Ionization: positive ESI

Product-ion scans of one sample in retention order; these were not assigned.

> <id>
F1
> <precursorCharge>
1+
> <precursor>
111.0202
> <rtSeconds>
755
n|mass|Intensity
1|88.0043|999
2|97.0096|613
3|106.0148|28
4|78.9988|17
5|87.0041|16
6|83.0606|11
7|102.9563|11
//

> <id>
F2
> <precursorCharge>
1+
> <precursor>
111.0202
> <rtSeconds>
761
n|mass|Intensity
1|88.0044|999
2|97.0096|585
3|106.0150|29
4|98.9613|12
5|102.9563|11
6|78.9992|10
//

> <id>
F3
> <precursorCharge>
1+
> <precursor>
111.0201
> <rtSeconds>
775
n|mass|Intensity
1|88.0043|999
2|97.0095|597
3|106.0149|28
4|83.0605|14
5|78.9991|14
//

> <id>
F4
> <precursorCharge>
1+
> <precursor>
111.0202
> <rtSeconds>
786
n|mass|Intensity
1|88.0043|999
2|97.0096|659
3|78.9989|20
4|106.0153|16
5|83.0604|14
//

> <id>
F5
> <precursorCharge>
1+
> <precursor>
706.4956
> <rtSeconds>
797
n|mass|Intensity
1|495.2660|999
2|607.3914|545
3|551.3283|525
4|439.2037|479
5|663.4532|343
6|383.1411|228
7|327.0771|107
8|376.0420|12
9|669.3839|11
10|481.3492|11
11|342.3242|10
//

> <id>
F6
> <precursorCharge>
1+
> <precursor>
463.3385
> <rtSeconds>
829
n|mass|Intensity
1|463.3394|999
2|445.3274|242
3|293.2088|196
4|275.1980|55
5|151.1834|16
//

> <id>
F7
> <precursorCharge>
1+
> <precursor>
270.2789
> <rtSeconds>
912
n|mass|Intensity
1|225.1597|999
2|270.2790|777
3|168.1019|132
4|207.1494|75
5|88.0758|72
6|102.0914|47
//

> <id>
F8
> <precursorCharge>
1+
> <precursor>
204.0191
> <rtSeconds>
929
n|mass|Intensity
1|112.9668|999
2|130.9773|486
3|84.9598|481
4|139.9824|205
5|139.9713|185
6|181.0119|174
7|158.9616|129
8|102.9703|125
9|180.9845|110
10|126.0549|101
11|122.0715|87
12|153.9933|54
13|159.1210|50
14|158.1183|36
15|96.0447|36
16|162.9736|36
17|138.0547|35
18|187.0975|33
19|84.0446|33
20|128.9505|32
21|116.9660|30
22|176.9724|27
//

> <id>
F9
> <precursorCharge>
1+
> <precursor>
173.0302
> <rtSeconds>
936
n|mass|Intensity
1|150.0142|999
2|122.0192|604
3|132.0036|200
4|99.0033|100
5|149.9405|26
6|173.0299|24
7|97.0077|19
8|104.0083|14
9|145.0351|13
10|90.9033|10
//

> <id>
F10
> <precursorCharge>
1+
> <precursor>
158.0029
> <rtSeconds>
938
n|mass|Intensity
1|125.0026|999
2|106.9920|398
3|97.0077|390
4|78.9972|73
5|112.1122|47
6|148.0184|26
7|86.0965|19
8|130.0083|18
9|158.0031|12
10|120.0237|12
11|102.0548|11
//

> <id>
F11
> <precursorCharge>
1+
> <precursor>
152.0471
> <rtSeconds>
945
n|mass|Intensity
1|152.0473|999
2|88.0043|885
3|97.0095|414
4|88.0232|372
5|115.9641|228
6|133.9746|159
7|111.0202|150
8|97.0283|101
9|138.9802|92
10|79.0180|85
11|100.0143|85
12|129.0208|79
13|78.9989|75
14|116.9724|54
15|101.0250|33
16|110.0603|12
17|106.0037|11
18|109.0193|11
19|119.0357|10
//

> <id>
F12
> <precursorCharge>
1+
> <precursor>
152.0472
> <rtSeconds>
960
n|mass|Intensity
1|152.0474|999
2|88.0043|447
3|97.0095|268
4|88.0231|137
5|115.9641|126
6|129.0201|87
7|133.9746|72
8|138.9799|55
9|111.0202|41
10|100.0140|40
11|78.9991|34
12|79.0181|29
13|101.0253|28
14|116.9720|16
15|92.9496|15
16|124.0757|11
17|119.0348|11
18|84.9599|10
19|113.9637|10
20|110.0601|10
21|107.0493|9
//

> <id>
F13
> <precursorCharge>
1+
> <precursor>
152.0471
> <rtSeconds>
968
n|mass|Intensity
1|152.0473|999
2|88.0044|105
3|97.0098|69
4|129.0203|50
5|115.9636|46
6|110.0602|16
7|101.0250|15
8|84.9597|15
9|133.9746|13
10|128.0193|9
11|147.0317|9
12|113.9637|9
13|141.1655|8
14|111.9386|8
15|92.9502|7
16|79.0181|7
17|120.1160|7
18|138.9805|7
19|124.0756|7
//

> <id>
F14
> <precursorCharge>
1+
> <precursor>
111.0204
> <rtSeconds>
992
n|mass|Intensity
1|79.0181|999
2|88.0043|693
3|88.0232|451
4|97.0096|402
5|83.0493|44
6|106.0149|21
//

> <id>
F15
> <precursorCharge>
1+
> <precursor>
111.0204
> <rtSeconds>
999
n|mass|Intensity
1|79.0181|999
2|88.0043|620
3|88.0232|459
4|97.0096|383
5|83.0493|48
6|106.0151|24
7|94.0290|19
//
